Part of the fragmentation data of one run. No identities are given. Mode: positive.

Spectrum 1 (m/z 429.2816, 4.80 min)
107.0867(9), 110.0726(8), 118.0889(9), 133.0713(10), 144.1000(9), 197.1275(10), 208.0667(10), 215.1416(11), 256.0583(9), 274.1848(8), 282.0551(9), 283.1172(9), 307.1216(13), 312.8597(12), 332.2216(11), 334.1036(9), 341.9355(8), 386.0055(8), 389.0461(9), 393.1000(10), 407.0550(12), 429.2858(100)

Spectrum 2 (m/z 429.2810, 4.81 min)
116.0024(7), 137.0444(8), 156.9953(10), 160.9911(7), 165.0736(7), 205.1270(10), 215.0232(12), 225.0733(7), 239.0267(7), 311.1735(11), 360.0764(10), 361.1725(7), 366.1208(10), 384.9998(10), 385.8351(8), 388.0361(7), 391.0336(7), 394.9965(7), 407.0536(7), 413.2983(11), 413.8538(7), 429.2798(100)

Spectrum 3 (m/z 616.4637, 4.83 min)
185.9480(61), 243.9406(75), 245.9394(84), 246.9218(80), 247.9324(58), 269.9358(90), 274.9259(62), 285.9512(64), 287.9446(80), 288.9327(59), 289.9407(92), 290.9277(60), 291.9409(61), 311.9484(53), 331.9544(90), 352.9361(55), 393.9722(61), 413.9799(85), 475.9963(69), 477.9868(53), 540.0096(100), 558.0147(75)

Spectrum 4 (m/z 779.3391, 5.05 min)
157.0503(12), 209.9777(8), 256.0856(9), 310.8849(9), 335.0396(10), 358.9119(8), 363.2148(8), 365.1304(7), 366.1392(11), 412.0527(8), 437.1005(8), 437.1913(100), 437.3648(7), 438.1895(38), 458.0635(8), 545.0536(8), 559.0198(7), 625.0367(8), 650.5281(11), 688.0488(8), 746.5409(9), 777.1396(7)

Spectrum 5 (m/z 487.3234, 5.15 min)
125.0578(3), 151.9966(3), 162.1127(24), 163.1411(3), 204.0429(3), 253.8651(3), 313.2733(9), 314.2797(4), 337.1003(6), 351.0677(3), 399.1185(3), 407.0568(10), 414.8765(3), 418.9102(3), 426.2246(3), 438.8765(3), 441.9199(3), 455.5253(3), 484.2415(3), 485.2564(3), 485.3025(3), 487.3250(100)

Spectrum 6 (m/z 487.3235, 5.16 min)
145.0495(5), 162.1163(5), 173.0789(5), 174.0833(7), 179.0005(5), 197.0104(11), 212.0206(5), 251.8557(6), 261.1292(6), 267.0521(8), 303.1666(9), 313.2776(8), 315.2818(5), 320.0292(6), 325.8708(6), 344.9708(6), 354.8320(5), 375.0028(5), 406.0048(6), 417.1210(6), 485.3340(5), 487.3241(100)

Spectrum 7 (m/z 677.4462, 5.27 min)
125.0041(4), 159.0981(5), 245.9280(4), 253.0868(6), 334.1472(6), 337.0244(6), 337.1006(40), 338.1011(6), 364.7889(5), 365.1357(100), 366.1424(22), 367.1404(5), 400.8451(4), 407.2158(4), 411.1658(5), 438.9734(5), 539.5778(4), 559.2842(4), 560.9970(4), 579.2545(4), 675.5380(5), 677.4482(38)

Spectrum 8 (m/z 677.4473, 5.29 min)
98.9877(5), 145.0996(3), 159.0919(4), 208.0324(5), 335.9583(4), 337.0600(6), 337.1113(18), 338.1079(7), 345.0776(3), 365.1373(100), 366.1504(5), 367.1492(5), 429.2729(3), 458.3088(4), 513.0452(5), 539.5027(3), 547.3205(4), 560.3492(3), 637.9669(3), 642.0060(3), 653.6010(3), 677.4458(37)

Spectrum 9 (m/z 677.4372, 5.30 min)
257.0154(4), 269.8936(6), 319.0008(4), 337.0525(4), 337.1001(29), 338.1012(9), 359.9521(4), 360.1762(4), 365.1343(100), 366.1371(7), 367.1429(8), 376.4164(4), 459.2260(5), 470.2062(4), 495.2408(7), 529.2491(4), 593.7693(4), 596.9573(5), 602.1060(4), 654.9960(4), 666.7995(6), 677.4405(29)

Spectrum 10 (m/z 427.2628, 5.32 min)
130.0667(10), 135.0044(8), 142.0277(12), 149.0694(11), 165.0882(9), 187.1837(9), 198.9990(8), 254.2443(14), 260.0645(8), 271.2313(8), 282.9077(9), 285.2389(100), 286.2410(20), 287.2474(9), 316.0355(10), 328.8337(7), 365.2173(14), 386.8894(8), 393.7282(9), 407.0483(12), 408.2566(14), 416.7963(11)

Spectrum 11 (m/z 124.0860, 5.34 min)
84.9615(5), 124.0869(100)

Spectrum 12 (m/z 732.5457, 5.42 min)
117.0894(30), 124.0352(30), 159.1244(30), 175.0985(36), 175.1348(65), 184.0719(100), 233.1685(35), 284.9748(31), 290.9127(31), 349.0033(36), 363.2485(32), 394.8382(39), 412.7304(35), 416.0579(30), 424.8382(34), 465.3321(30), 543.2003(36), 645.0071(32), 646.9316(35), 669.9410(30), 677.0096(31), 688.2786(34)

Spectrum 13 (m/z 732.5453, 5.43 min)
117.0899(36), 163.0748(20), 174.9771(19), 184.0751(41), 215.1420(20), 228.0571(27), 237.1361(20), 253.8801(19), 254.9693(19), 261.0443(23), 371.0370(20), 472.5219(39), 510.0087(23), 523.3934(23), 563.1299(30), 582.1237(19), 636.9446(21), 667.8646(28), 706.8857(20), 710.0195(19), 728.1926(20), 732.5522(100)

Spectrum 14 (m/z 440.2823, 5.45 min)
81.0694(12), 100.1145(9), 137.1280(9), 140.0655(8), 148.0131(10), 224.0570(8), 232.9564(10), 269.2769(13), 277.0037(8), 284.8245(8), 295.1196(10), 299.2596(100), 300.2585(21), 316.8463(10), 355.2186(10), 373.0746(8), 375.0083(10), 397.0728(9), 411.0201(15), 417.9745(8), 422.2543(8), 438.3112(15)

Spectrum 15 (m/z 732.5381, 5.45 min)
75.0429(32), 99.0820(24), 118.9895(22), 124.9846(33), 175.0146(27), 175.1373(44), 184.0708(28), 230.1285(30), 334.0460(21), 337.0316(28), 414.8896(28), 433.0381(26), 459.0805(21), 496.2232(21), 504.9001(27), 518.5792(23), 534.9322(33), 539.1390(25), 586.7639(31), 636.7150(30), 715.0427(23), 732.5411(100)

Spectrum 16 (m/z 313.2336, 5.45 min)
105.0331(12), 139.8611(2), 149.0595(100), 173.0629(2), 238.1559(2), 244.1257(2), 311.1523(2), 313.2343(13)

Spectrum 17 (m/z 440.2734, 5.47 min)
89.0705(5), 149.0622(5), 151.0852(5), 197.0200(6), 254.1507(6), 257.0836(6), 260.9164(5), 268.1946(8), 284.1640(5), 298.3264(5), 299.2578(100), 300.2634(13), 310.1278(5), 364.9913(7), 367.9900(5), 399.1075(8), 416.2470(6), 420.1328(6), 422.2584(6), 423.3426(5), 424.2800(5), 438.3270(7)

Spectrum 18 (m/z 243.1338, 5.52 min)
105.0334(6), 131.0248(9), 140.9901(8), 175.0125(4), 183.1739(6), 185.0226(6), 187.0945(10), 189.1182(4), 191.9717(11), 195.9291(5), 197.1158(6), 203.1295(5), 205.0139(6), 215.0240(7), 224.1322(8), 243.1351(100)

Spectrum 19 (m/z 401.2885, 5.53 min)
115.0795(4), 133.9686(6), 157.1014(4), 210.2388(6), 215.0129(5), 286.0969(4), 286.1169(4), 305.9785(5), 306.2766(4), 333.1768(4), 337.1076(5), 351.1123(6), 365.6563(6), 366.9948(4), 380.2716(5), 385.2066(4), 392.2720(7), 395.0183(6), 399.0817(6), 399.2308(7), 399.3063(23), 401.2836(100)

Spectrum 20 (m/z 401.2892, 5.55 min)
80.9507(8), 87.0438(5), 126.0895(4), 126.9686(4), 169.0112(4), 183.0151(5), 195.0261(4), 215.0287(4), 220.8883(5), 329.9676(5), 338.9961(6), 346.9885(5), 356.9896(5), 366.9574(5), 371.0840(4), 373.7641(6), 391.0209(5), 397.0188(4), 399.0906(6), 399.2503(4), 399.3070(24), 401.2875(100)

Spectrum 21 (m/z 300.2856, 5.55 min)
91.0547(2), 95.0865(2), 97.1025(4), 109.1002(6), 121.1010(5), 149.1372(4), 151.0186(3), 211.2089(3), 252.2667(11), 264.2433(3), 264.2702(10), 282.2349(4), 282.2786(100), 283.2845(19), 284.2933(3), 298.3492(2)

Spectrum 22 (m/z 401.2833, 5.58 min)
187.1043(6), 193.0030(6), 197.0234(6), 239.2385(8), 243.0936(9), 248.0381(10), 261.9500(8), 271.1123(7), 285.0767(7), 303.1237(6), 328.0346(8), 331.2126(5), 351.0367(6), 356.1224(5), 363.1771(9), 366.9971(6), 369.0273(8), 372.0177(9), 382.0160(6), 383.3267(7), 399.3066(16), 401.2867(100)

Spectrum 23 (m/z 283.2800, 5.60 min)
86.0641(24), 93.0724(33), 125.1018(51), 158.0738(22), 205.1200(31), 218.9585(52), 240.9085(24), 252.2656(100), 264.2779(28), 267.2892(36), 283.2758(58)

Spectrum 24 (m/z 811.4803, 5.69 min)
173.0440(7), 178.9958(10), 222.9743(7), 271.1223(7), 285.2817(8), 333.2103(9), 337.0677(20), 337.1051(100), 338.0650(7), 338.1093(33), 376.0806(7), 408.9684(7), 416.1430(7), 417.3557(7), 462.9149(9), 509.0420(8), 552.5385(10), 609.2106(11), 689.8723(9), 706.2829(8), 737.5219(7), 760.1250(7)

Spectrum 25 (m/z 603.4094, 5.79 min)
86.1090(10), 147.0626(12), 247.2392(12), 255.2140(11), 290.9868(11), 293.2017(9), 337.1111(23), 341.3071(27), 361.0128(10), 419.1892(11), 490.2126(10), 519.1293(10), 539.2311(11), 546.3043(11), 557.2870(12), 561.3702(10), 579.7001(14), 583.3231(12), 585.3148(10), 587.2295(11), 598.2590(10), 603.4054(100)

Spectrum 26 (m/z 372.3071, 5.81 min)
85.0299(38), 111.0807(7), 124.0884(6), 129.0773(6), 144.1019(11), 149.0578(7), 156.0490(6), 172.9540(5), 177.0432(5), 182.0076(8), 185.1283(6), 231.9630(6), 258.0541(8), 263.2356(7), 275.9568(6), 313.2285(11), 315.1283(8), 344.9626(5), 352.2779(6), 370.1279(6), 370.2971(7), 372.3081(100)

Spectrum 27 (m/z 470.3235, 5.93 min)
79.0520(9), 88.0338(8), 134.0760(12), 144.0995(11), 145.0446(8), 149.0577(17), 208.0758(9), 210.8439(8), 215.0504(8), 234.9093(10), 273.0108(8), 299.0618(8), 315.2402(8), 325.2659(8), 355.1086(8), 365.6703(9), 403.8699(13), 425.1127(11), 437.2171(9), 452.1788(12), 467.3409(10), 470.3268(100)

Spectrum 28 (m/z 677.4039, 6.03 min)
158.1172(9), 212.9284(7), 289.0347(10), 295.1041(7), 318.1911(7), 319.0921(7), 328.2580(7), 334.1834(8), 337.1064(86), 338.1211(7), 362.2407(9), 365.1346(100), 366.0878(7), 366.1405(27), 386.2654(7), 421.0651(7), 541.1187(8), 555.4307(7), 574.3188(7), 632.4100(11), 657.4754(7), 677.4045(100)

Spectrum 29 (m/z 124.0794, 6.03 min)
82.9268(61), 107.0577(100)

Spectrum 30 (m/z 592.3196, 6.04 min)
165.0902(6), 180.1031(44), 181.1055(15), 218.1315(6), 293.1841(6), 299.1346(12), 301.1558(100), 302.1552(35), 303.1684(44), 304.1729(15), 337.1155(14), 343.1650(23), 344.1681(18), 434.2444(9), 439.1908(8), 450.2478(6), 466.2397(17), 472.2145(6), 527.2392(7), 589.3022(6), 590.3380(6), 592.3202(25)

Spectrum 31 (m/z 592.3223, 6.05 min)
87.0428(6), 113.0627(5), 138.0896(7), 169.0902(5), 180.1016(35), 226.0266(4), 273.1610(7), 281.1362(6), 283.1239(6), 299.1333(15), 300.1377(8), 300.9525(5), 301.1056(5), 301.1542(100), 302.1548(16), 303.1700(26), 304.1632(8), 329.1948(5), 343.1643(35), 344.1551(5), 466.2383(11), 492.2240(5)

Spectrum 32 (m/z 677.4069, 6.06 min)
87.0480(7), 174.0985(7), 299.2623(7), 310.9660(7), 317.1772(9), 328.0217(6), 334.8935(8), 336.8603(9), 337.1025(100), 338.0973(14), 365.1362(96), 366.1381(51), 405.1955(7), 498.7484(6), 500.2737(7), 536.5493(7), 551.5179(8), 582.0646(8), 626.8547(10), 674.3433(6), 675.3619(6), 677.4066(92)

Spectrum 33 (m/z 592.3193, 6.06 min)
164.0768(5), 180.1010(20), 181.1035(5), 197.1083(9), 224.1054(5), 231.9767(6), 259.1450(5), 261.1287(5), 273.1595(7), 299.1367(15), 301.1145(7), 301.1542(100), 302.1562(16), 303.1722(29), 304.1743(7), 337.1107(5), 342.9741(5), 343.1638(23), 465.2308(6), 466.2451(16), 531.4554(6), 592.3202(17)

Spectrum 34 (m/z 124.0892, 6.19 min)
83.0618(6), 90.9505(3), 107.0612(2), 114.9651(3), 124.0863(100)

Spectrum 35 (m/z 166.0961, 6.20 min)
85.0345(10), 123.9405(4), 124.0866(100), 125.0802(5), 149.0729(5), 162.0075(12), 166.0964(82)

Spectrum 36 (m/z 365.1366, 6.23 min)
131.0284(3), 180.1028(3), 193.9634(3), 201.0025(2), 211.7577(2), 221.1472(2), 243.0969(2), 250.0235(3), 267.1210(2), 275.1546(2), 276.9601(2), 296.7903(2), 305.2458(2), 319.9793(2), 321.1450(3), 331.0611(2), 341.0686(2), 345.9904(2), 363.1713(4), 365.1366(100)

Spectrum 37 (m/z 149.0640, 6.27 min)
89.0572(9), 94.1043(8), 96.0576(18), 105.0110(15), 105.0328(100), 113.9634(10), 121.0794(11), 122.0170(9), 134.0833(10), 146.0781(12)

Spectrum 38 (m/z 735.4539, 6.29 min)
142.9375(9), 184.0725(38), 185.0625(8), 241.1284(8), 251.1136(6), 254.9120(9), 272.1475(9), 420.2097(10), 437.1566(8), 463.5107(11), 501.2807(8), 589.2460(7), 616.4858(7), 632.4072(14), 644.4377(8), 689.4474(11), 690.4645(7), 696.4580(7), 718.0389(8), 723.4573(8), 732.5413(16), 735.4585(100)

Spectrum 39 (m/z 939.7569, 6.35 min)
321.2079(9), 322.2133(3), 339.2201(38), 340.2225(8), 345.2377(24), 357.2311(41), 358.2350(10), 375.2417(17), 376.2457(3), 639.4882(100), 640.4908(34), 641.4953(8), 642.4912(2), 645.5061(3)

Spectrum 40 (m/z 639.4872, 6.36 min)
124.9336(6), 176.9994(5), 227.2119(5), 314.1536(4), 321.2081(22), 322.2218(5), 337.1050(44), 338.1099(14), 339.2203(99), 340.2250(19), 342.0966(4), 343.2147(6), 357.1703(8), 357.2300(97), 358.2219(5), 358.2434(8), 359.2456(6), 375.2426(27), 376.2418(6), 399.2293(4), 457.2011(4), 639.4901(100)

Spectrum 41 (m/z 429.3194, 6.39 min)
85.0281(7), 177.0193(7), 199.0098(7), 219.0984(8), 226.9489(8), 255.0899(10), 255.1276(8), 258.9186(7), 270.1783(7), 279.1251(7), 340.1949(9), 355.0858(11), 358.2420(21), 358.8890(9), 361.2180(9), 384.0054(10), 385.1125(8), 407.0513(18), 409.0570(10), 427.2149(7), 427.3677(8), 429.3170(100)

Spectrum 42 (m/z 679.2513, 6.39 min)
110.0710(7), 182.1033(6), 337.1026(38), 338.0978(7), 339.2225(6), 339.9019(4), 355.2735(4), 365.0633(4), 365.1352(100), 366.1422(24), 381.2106(9), 385.2751(4), 420.0715(4), 429.2008(8), 474.2803(6), 525.2087(5), 535.3372(7), 565.1905(5), 619.3370(5), 639.4135(4), 663.4755(4), 677.4185(15)

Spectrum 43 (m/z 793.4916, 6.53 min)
87.0480(4), 89.0599(3), 139.0724(3), 184.0715(5), 210.9616(3), 230.1575(4), 258.9392(5), 261.1697(3), 293.7975(3), 297.9332(3), 337.1039(100), 338.1056(13), 355.1592(3), 365.1425(3), 397.9670(3), 452.0273(3), 588.9234(3), 625.4003(3), 747.4404(5), 751.1065(3), 790.5519(6), 793.4910(43)

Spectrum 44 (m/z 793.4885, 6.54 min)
87.0453(6), 179.0118(5), 185.0862(5), 225.0488(5), 230.1145(4), 310.9181(5), 337.1035(100), 338.1094(20), 409.9717(5), 471.9125(5), 477.2937(5), 500.1787(5), 506.8528(5), 528.7464(5), 584.7914(6), 598.3140(5), 611.7886(5), 747.4651(12), 747.5049(10), 748.5071(5), 791.9827(6), 793.4909(51)

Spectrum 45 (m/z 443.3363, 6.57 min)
82.9487(4), 109.1068(7), 133.1002(4), 139.1092(4), 158.9972(4), 175.1436(4), 189.1612(4), 201.1609(10), 203.1868(7), 216.1796(5), 219.1752(5), 233.1821(6), 241.8176(7), 247.2072(4), 275.2335(6), 316.0902(4), 365.3245(4), 383.3315(4), 433.2086(4), 441.2747(6), 441.3738(15), 443.3395(100)

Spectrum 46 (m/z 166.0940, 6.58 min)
84.9617(7), 102.9680(8), 120.0805(8), 123.0954(5), 124.0857(47), 125.0701(6), 125.0890(8), 126.0765(8), 133.0418(5), 143.9959(8), 148.0851(8), 149.0864(8), 166.0979(100)

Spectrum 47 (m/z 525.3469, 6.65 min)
86.0947(6), 89.0611(6), 104.1068(8), 143.0364(9), 174.0392(10), 184.0700(8), 191.0184(8), 193.1467(7), 200.9524(6), 256.1599(8), 320.3283(8), 331.2312(8), 337.1039(6), 365.1446(6), 464.7545(8), 465.2427(6), 509.4006(9), 522.3481(6), 522.8535(9), 523.2661(9), 523.3423(11), 525.3521(100)

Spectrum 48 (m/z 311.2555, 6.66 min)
90.9779(10), 137.0623(15), 137.0951(11), 153.0213(10), 162.0763(8), 163.0757(6), 188.1172(8), 211.1672(9), 238.0979(7), 239.1553(9), 253.1736(7), 264.9679(6), 279.1440(8), 291.1985(9), 303.6680(9), 309.3209(10), 311.2596(100)

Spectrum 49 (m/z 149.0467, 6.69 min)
105.0348(100), 106.0356(73)

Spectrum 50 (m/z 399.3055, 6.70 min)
85.0281(4), 107.0841(3), 138.0170(2), 171.0155(3), 184.0087(3), 189.0193(2), 203.0063(2), 240.9403(2), 278.9782(3), 310.9573(3), 311.1554(2), 329.0109(2), 332.9281(2), 338.1129(2), 341.0146(3), 342.2651(2), 357.1915(2), 358.0194(4), 376.9812(2), 377.9961(3), 397.2843(3), 399.3070(100)

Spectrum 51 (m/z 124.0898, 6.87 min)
107.0576(2), 115.9640(2), 122.0363(3), 124.0864(100)

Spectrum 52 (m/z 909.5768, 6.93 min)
133.0869(5), 255.1719(6), 283.0182(5), 300.9525(6), 301.1562(5), 312.1139(4), 313.2744(5), 385.2555(5), 395.9889(5), 449.1500(5), 473.2736(5), 512.9033(5), 560.0875(6), 731.6141(5), 749.4556(4), 863.5823(6), 905.6162(11), 906.6310(8), 907.1722(5), 907.5623(7), 907.6436(9), 909.5813(100)

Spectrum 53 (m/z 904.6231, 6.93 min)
87.0443(61), 88.0492(14), 121.8895(16), 146.0776(14), 172.9742(14), 205.0913(17), 282.0522(16), 323.1917(18), 341.1245(14), 519.2910(16), 534.8654(14), 596.2966(14), 602.9872(14), 617.5851(14), 639.8881(15), 650.0786(14), 668.4495(18), 726.8665(18), 868.4436(17), 883.9761(14), 900.2690(16), 904.6167(100)

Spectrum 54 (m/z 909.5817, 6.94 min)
87.0444(5), 88.0483(5), 192.0611(5), 299.1364(4), 321.2200(5), 366.1576(5), 394.9608(4), 440.1773(5), 497.2782(4), 549.0940(5), 647.8975(5), 653.2816(4), 665.8774(5), 780.4702(5), 787.9429(4), 821.5126(5), 863.5544(11), 887.0118(5), 905.6102(6), 906.6192(7), 907.6428(5), 909.5742(100)

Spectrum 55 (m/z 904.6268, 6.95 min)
87.0437(100), 140.0692(19), 173.0394(16), 179.1410(14), 198.1230(12), 205.0839(14), 231.1636(19), 284.9281(14), 311.2603(13), 313.1317(21), 344.0675(19), 355.0600(14), 363.2555(15), 420.9265(12), 509.3711(15), 517.1808(12), 524.3462(21), 706.0504(12), 784.4966(12), 788.2330(12), 835.3963(12), 855.4995(16)

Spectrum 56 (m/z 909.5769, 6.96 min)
113.0246(5), 161.0069(5), 168.0353(7), 176.1481(4), 224.9968(4), 226.9410(8), 374.8946(7), 407.1245(7), 581.2513(5), 581.9417(6), 595.0859(5), 655.3016(6), 708.8078(4), 815.9913(4), 817.6149(9), 842.0277(6), 863.5770(14), 893.2512(5), 905.6279(20), 906.6417(14), 907.0909(6), 909.5761(100)

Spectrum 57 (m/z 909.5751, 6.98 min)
87.0412(6), 133.0985(9), 198.0258(7), 208.0397(7), 209.1196(6), 226.9509(7), 231.0680(8), 325.2418(7), 331.3958(7), 334.9615(5), 348.0978(5), 496.3967(8), 545.0469(8), 636.1960(7), 759.5434(6), 838.0976(8), 843.5734(8), 863.5613(16), 864.5643(8), 905.6203(7), 906.6346(14), 909.5878(100)

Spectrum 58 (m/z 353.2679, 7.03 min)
75.0245(3), 77.0059(3), 79.0235(3), 90.0554(6), 141.1597(4), 181.1536(4), 184.0727(7), 239.1516(3), 247.2463(3), 252.1276(2), 257.9590(3), 264.2706(5), 281.2755(4), 299.1073(3), 311.1411(3), 329.1691(3), 331.3046(7), 334.1117(3), 336.2579(4), 351.1105(3), 351.2288(14), 353.2659(100)

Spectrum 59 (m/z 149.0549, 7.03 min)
84.0278(7), 105.0410(17), 106.0377(6), 108.0807(5), 149.0584(100)

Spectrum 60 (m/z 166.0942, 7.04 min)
83.0552(9), 84.0455(7), 84.9580(5), 124.0866(100), 125.0858(12)

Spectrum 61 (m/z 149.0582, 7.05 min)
105.0326(22), 106.0372(4), 110.0904(4), 116.9762(5), 140.0610(5), 149.0592(100)

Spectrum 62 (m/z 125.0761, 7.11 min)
83.0616(57), 84.0492(100), 84.9600(60), 115.9638(34), 116.9711(38)

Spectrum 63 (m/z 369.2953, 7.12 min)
80.9482(54), 109.1012(56), 125.0893(60), 129.0701(52), 139.0701(44), 159.0799(58), 179.1406(48), 225.7580(46), 236.1113(50), 243.9485(46), 251.0035(64), 265.1805(68), 299.1841(40), 320.8058(52), 324.2918(40), 367.1464(100), 367.2521(48)

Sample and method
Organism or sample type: Homo sapiens
MS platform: impact
Preparation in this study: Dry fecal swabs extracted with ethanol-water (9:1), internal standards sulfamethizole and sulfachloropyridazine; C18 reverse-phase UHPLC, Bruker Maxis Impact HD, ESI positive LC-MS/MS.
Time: day 12
Extract: ethanol-water (9:1)
Clinical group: healthy
Method: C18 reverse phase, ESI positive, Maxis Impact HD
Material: feces
Dataset: Malawi Legume Study
